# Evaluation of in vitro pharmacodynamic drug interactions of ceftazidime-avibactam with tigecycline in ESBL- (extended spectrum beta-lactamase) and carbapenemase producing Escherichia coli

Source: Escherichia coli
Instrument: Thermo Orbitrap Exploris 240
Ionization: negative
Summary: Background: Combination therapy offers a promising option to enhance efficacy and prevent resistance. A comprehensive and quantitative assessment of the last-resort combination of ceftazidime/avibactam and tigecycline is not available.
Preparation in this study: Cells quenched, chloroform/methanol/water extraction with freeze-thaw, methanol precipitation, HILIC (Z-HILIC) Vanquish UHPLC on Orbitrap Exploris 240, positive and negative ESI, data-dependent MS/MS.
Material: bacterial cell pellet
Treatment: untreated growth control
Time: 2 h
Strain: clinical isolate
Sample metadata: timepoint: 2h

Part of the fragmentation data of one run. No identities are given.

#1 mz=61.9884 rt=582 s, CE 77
| m/z | rel. int. |
|---|---|
| 45.9935 | 7 |
| 61.9885 | 100 |

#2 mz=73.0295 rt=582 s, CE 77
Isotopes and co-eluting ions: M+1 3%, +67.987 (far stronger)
| m/z | rel. int. |
|---|---|
| 52.2811 | 6 |
| 73.0296 | 100 |

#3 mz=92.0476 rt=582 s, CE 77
| m/z | rel. int. |
|---|---|
| 40.3690 | 7 |
| 42.1357 | 8 |
| 48.2347 | 8 |
| 52.5410 | 9 |
| 60.4671 | 8 |
| 62.7372 | 9 |
| 65.0146 | 14 |
| 92.0476 | 100 |

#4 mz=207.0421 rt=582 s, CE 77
| m/z | rel. int. |
|---|---|
| 61.5952 | 11 |
| 61.9886 | 100 |
| 71.9076 | 11 |
| 101.1926 | 11 |
| 122.0651 | 16 |
| 201.4243 | 11 |

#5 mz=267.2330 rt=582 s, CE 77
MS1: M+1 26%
| m/z | rel. int. |
|---|---|
| 74.0481 | 19 |
| 147.8538 | 23 |
| 267.2310 | 100 |

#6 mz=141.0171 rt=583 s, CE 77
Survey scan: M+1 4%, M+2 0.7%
| m/z | rel. int. |
|---|---|
| 59.0139 | 100 |

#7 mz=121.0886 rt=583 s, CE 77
| m/z | rel. int. |
|---|---|
| 40.9392 | 11 |
| 45.9939 | 11 |
| 121.0888 | 100 |

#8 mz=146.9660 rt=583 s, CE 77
| m/z | rel. int. |
|---|---|
| 61.9885 | 100 |

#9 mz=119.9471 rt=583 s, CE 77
| m/z | rel. int. |
|---|---|
| 43.3927 | 6 |
| 58.8660 | 6 |
| 58.9155 | 6 |
| 61.9884 | 100 |
| 71.8767 | 5 |
| 73.1557 | 7 |
| 107.5175 | 6 |

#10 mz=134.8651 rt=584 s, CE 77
| m/z | rel. int. |
|---|---|
| 45.2518 | 3 |
| 46.0856 | 3 |
| 50.7453 | 4 |
| 60.3503 | 4 |
| 71.2346 | 4 |
| 75.1991 | 4 |
| 91.4741 | 4 |
| 134.8656 | 100 |

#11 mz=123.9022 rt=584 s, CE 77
| m/z | rel. int. |
|---|---|
| 123.9024 | 100 |
| 124.0518 | 9 |

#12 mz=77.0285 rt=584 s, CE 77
| m/z | rel. int. |
|---|---|
| 46.1000 | 5 |
| 50.1254 | 5 |
| 77.0287 | 100 |

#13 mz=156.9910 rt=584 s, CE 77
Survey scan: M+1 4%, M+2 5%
| m/z | rel. int. |
|---|---|
| 48.5628 | 4 |
| 54.8377 | 6 |
| 59.0139 | 100 |
| 77.5808 | 4 |

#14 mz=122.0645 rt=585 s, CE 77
| m/z | rel. int. |
|---|---|
| 43.0979 | 7 |
| 61.9885 | 38 |
| 65.7762 | 6 |
| 76.0316 | 100 |
| 122.0650 | 17 |

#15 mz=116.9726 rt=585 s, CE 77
| m/z | rel. int. |
|---|---|
| 47.0360 | 48 |
| 49.9390 | 54 |
| 59.0138 | 65 |
| 99.9260 | 100 |

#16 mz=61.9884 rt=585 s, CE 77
| m/z | rel. int. |
|---|---|
| 45.9935 | 7 |
| 61.9884 | 100 |

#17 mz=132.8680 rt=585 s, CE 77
| m/z | rel. int. |
|---|---|
| 61.2435 | 5 |
| 73.0792 | 4 |
| 75.5789 | 4 |
| 83.5800 | 4 |
| 107.4420 | 5 |
| 132.8681 | 100 |

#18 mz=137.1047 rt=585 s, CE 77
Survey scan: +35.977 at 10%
| m/z | rel. int. |
|---|---|
| 50.0517 | 9 |
| 62.0405 | 8 |
| 67.8792 | 9 |
| 82.0995 | 8 |
| 135.1388 | 10 |
| 137.1046 | 100 |

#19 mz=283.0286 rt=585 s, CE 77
| m/z | rel. int. |
|---|---|
| 58.0858 | 30 |
| 59.0140 | 100 |
| 74.0007 | 30 |
| 84.9091 | 32 |
| 107.1434 | 37 |
| 201.0259 | 68 |
| 230.2378 | 32 |

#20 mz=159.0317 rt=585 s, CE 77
| m/z | rel. int. |
|---|---|
| 44.0615 | 6 |
| 50.0198 | 6 |
| 59.0140 | 28 |
| 77.0286 | 100 |
| 99.9261 | 16 |
| 113.8782 | 7 |
| 114.9498 | 7 |
| 116.9288 | 30 |
| 139.9869 | 7 |
| 145.0436 | 7 |
| 150.0204 | 7 |

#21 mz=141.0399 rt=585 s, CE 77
| m/z | rel. int. |
|---|---|
| 59.0139 | 100 |

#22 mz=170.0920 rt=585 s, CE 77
| m/z | rel. int. |
|---|---|
| 45.9559 | 45 |
| 57.6724 | 43 |
| 90.2803 | 41 |
| 122.5206 | 38 |
| 153.0660 | 100 |

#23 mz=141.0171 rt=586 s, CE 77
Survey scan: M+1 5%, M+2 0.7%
| m/z | rel. int. |
|---|---|
| 59.0139 | 100 |

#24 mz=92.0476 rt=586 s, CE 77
| m/z | rel. int. |
|---|---|
| 56.9249 | 8 |
| 65.0146 | 12 |
| 79.0648 | 9 |
| 92.0477 | 100 |

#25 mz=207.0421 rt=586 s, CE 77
| m/z | rel. int. |
|---|---|
| 61.9885 | 100 |
| 84.0273 | 9 |
| 87.8851 | 8 |
| 122.0640 | 10 |
| 180.9682 | 9 |
| 194.2302 | 9 |

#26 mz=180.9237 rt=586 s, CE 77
| m/z | rel. int. |
|---|---|
| 46.9505 | 20 |
| 51.8943 | 23 |
| 68.4789 | 26 |
| 69.7592 | 25 |
| 83.0253 | 100 |
| 177.2367 | 20 |

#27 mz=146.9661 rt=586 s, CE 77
| m/z | rel. int. |
|---|---|
| 61.9885 | 100 |

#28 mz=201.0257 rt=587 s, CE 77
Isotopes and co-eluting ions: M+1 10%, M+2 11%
| m/z | rel. int. |
|---|---|
| 59.0139 | 100 |
| 157.0359 | 9 |
| 201.0253 | 7 |

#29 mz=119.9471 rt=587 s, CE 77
| m/z | rel. int. |
|---|---|
| 56.8013 | 5 |
| 61.9885 | 100 |
| 74.3797 | 6 |
| 94.2721 | 7 |

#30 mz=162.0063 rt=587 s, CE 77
| m/z | rel. int. |
|---|---|
| 42.7742 | 10 |
| 47.3394 | 9 |
| 49.7390 | 10 |
| 51.8388 | 11 |
| 56.3279 | 9 |
| 61.9884 | 100 |

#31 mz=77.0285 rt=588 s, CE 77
| m/z | rel. int. |
|---|---|
| 41.5596 | 1 |
| 42.6943 | 1 |
| 48.9670 | 1 |
| 52.4170 | 1 |
| 68.3716 | 1 |
| 77.0286 | 100 |

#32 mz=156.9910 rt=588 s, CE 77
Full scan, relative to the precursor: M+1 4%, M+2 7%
| m/z | rel. int. |
|---|---|
| 58.3305 | 4 |
| 59.0139 | 100 |

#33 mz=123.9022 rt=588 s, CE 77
| m/z | rel. int. |
|---|---|
| 40.8338 | 8 |
| 43.8306 | 9 |
| 95.6337 | 10 |
| 123.9022 | 100 |

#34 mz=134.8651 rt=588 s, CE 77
| m/z | rel. int. |
|---|---|
| 51.0613 | 4 |
| 52.0696 | 5 |
| 91.9588 | 5 |
| 97.9200 | 5 |
| 134.8655 | 100 |

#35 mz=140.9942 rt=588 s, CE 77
| m/z | rel. int. |
|---|---|
| 59.0139 | 100 |

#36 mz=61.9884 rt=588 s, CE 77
| m/z | rel. int. |
|---|---|
| 45.9935 | 7 |
| 61.9885 | 100 |

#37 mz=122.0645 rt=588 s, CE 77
| m/z | rel. int. |
|---|---|
| 48.2794 | 6 |
| 61.9885 | 41 |
| 62.1862 | 6 |
| 76.0316 | 100 |
| 100.4539 | 7 |
| 122.0647 | 19 |

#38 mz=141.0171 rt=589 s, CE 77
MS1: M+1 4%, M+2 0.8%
| m/z | rel. int. |
|---|---|
| 59.0139 | 100 |

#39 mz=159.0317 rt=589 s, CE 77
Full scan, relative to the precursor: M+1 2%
| m/z | rel. int. |
|---|---|
| 59.0140 | 28 |
| 77.0286 | 100 |
| 99.9265 | 10 |
| 107.0759 | 4 |
| 114.9493 | 5 |
| 116.9288 | 21 |

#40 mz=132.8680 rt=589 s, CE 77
| m/z | rel. int. |
|---|---|
| 50.0041 | 5 |
| 99.8213 | 5 |
| 109.2330 | 5 |
| 132.8680 | 100 |

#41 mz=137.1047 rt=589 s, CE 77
| m/z | rel. int. |
|---|---|
| 79.3513 | 8 |
| 137.1049 | 100 |

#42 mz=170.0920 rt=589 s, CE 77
| m/z | rel. int. |
|---|---|
| 55.4292 | 90 |
| 66.0694 | 77 |
| 102.9758 | 88 |
| 153.0655 | 100 |

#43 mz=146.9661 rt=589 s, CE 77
| m/z | rel. int. |
|---|---|
| 61.9885 | 100 |

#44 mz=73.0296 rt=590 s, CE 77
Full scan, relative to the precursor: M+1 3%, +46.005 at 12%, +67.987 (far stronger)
| m/z | rel. int. |
|---|---|
| 70.9552 | 5 |
| 73.0296 | 100 |

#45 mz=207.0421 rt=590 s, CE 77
| m/z | rel. int. |
|---|---|
| 47.0046 | 8 |
| 47.1598 | 9 |
| 56.1488 | 9 |
| 61.9885 | 100 |
| 85.3615 | 9 |
| 101.2903 | 9 |
| 122.0655 | 12 |
| 176.5164 | 9 |
| 181.3976 | 9 |

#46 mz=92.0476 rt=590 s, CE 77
| m/z | rel. int. |
|---|---|
| 65.0146 | 16 |
| 92.0476 | 100 |

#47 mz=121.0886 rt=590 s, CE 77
| m/z | rel. int. |
|---|---|
| 121.0302 | 27 |
| 121.0888 | 100 |

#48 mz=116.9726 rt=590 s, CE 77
| m/z | rel. int. |
|---|---|
| 47.0488 | 35 |
| 73.0298 | 37 |
| 99.9263 | 100 |

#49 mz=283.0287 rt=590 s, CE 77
| m/z | rel. int. |
|---|---|
| 59.0140 | 100 |
| 85.9028 | 31 |
| 201.0252 | 52 |
| 238.1419 | 30 |

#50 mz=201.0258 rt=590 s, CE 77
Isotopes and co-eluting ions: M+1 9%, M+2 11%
| m/z | rel. int. |
|---|---|
| 59.0139 | 100 |
| 157.0360 | 6 |
| 201.0266 | 4 |

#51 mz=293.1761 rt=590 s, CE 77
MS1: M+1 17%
| m/z | rel. int. |
|---|---|
| 117.8579 | 12 |
| 143.1165 | 13 |
| 220.1470 | 56 |
| 221.1544 | 100 |
| 236.1045 | 58 |

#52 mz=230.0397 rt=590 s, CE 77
| m/z | rel. int. |
|---|---|
| 61.9885 | 100 |
| 105.8592 | 7 |
| 128.0362 | 7 |
| 143.8235 | 8 |
| 145.0626 | 15 |
| 182.0468 | 7 |

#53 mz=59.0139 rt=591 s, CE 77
| m/z | rel. int. |
|---|---|
| 59.0140 | 100 |

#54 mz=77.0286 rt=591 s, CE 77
| m/z | rel. int. |
|---|---|
| 77.0286 | 100 |

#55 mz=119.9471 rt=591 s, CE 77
| m/z | rel. int. |
|---|---|
| 44.8843 | 6 |
| 61.9885 | 100 |

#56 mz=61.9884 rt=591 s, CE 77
| m/z | rel. int. |
|---|---|
| 45.9935 | 6 |
| 61.9884 | 100 |

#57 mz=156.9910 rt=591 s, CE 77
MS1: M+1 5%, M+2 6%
| m/z | rel. int. |
|---|---|
| 43.2934 | 5 |
| 57.3907 | 5 |
| 57.7761 | 5 |
| 59.0139 | 100 |
| 102.6008 | 5 |

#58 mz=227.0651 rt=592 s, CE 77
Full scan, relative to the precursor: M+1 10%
| m/z | rel. int. |
|---|---|
| 55.0801 | 12 |
| 127.0519 | 47 |
| 145.0619 | 100 |
| 209.9588 | 15 |

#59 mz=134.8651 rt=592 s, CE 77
| m/z | rel. int. |
|---|---|
| 63.6341 | 5 |
| 64.7868 | 5 |
| 134.8656 | 100 |

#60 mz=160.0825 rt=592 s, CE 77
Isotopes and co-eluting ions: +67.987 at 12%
| m/z | rel. int. |
|---|---|
| 98.0628 | 56 |
| 115.0890 | 25 |
| 143.0558 | 60 |
| 160.0827 | 100 |

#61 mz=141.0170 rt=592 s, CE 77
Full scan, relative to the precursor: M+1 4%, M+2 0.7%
| m/z | rel. int. |
|---|---|
| 59.0139 | 100 |

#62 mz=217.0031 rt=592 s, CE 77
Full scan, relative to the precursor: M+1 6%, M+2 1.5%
| m/z | rel. int. |
|---|---|
| 59.0139 | 100 |
| 174.9926 | 29 |
| 217.0032 | 7 |

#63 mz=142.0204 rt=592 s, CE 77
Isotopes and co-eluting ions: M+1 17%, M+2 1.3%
| m/z | rel. int. |
|---|---|
| 59.0139 | 100 |
| 60.0173 | 91 |
| 106.0261 | 4 |
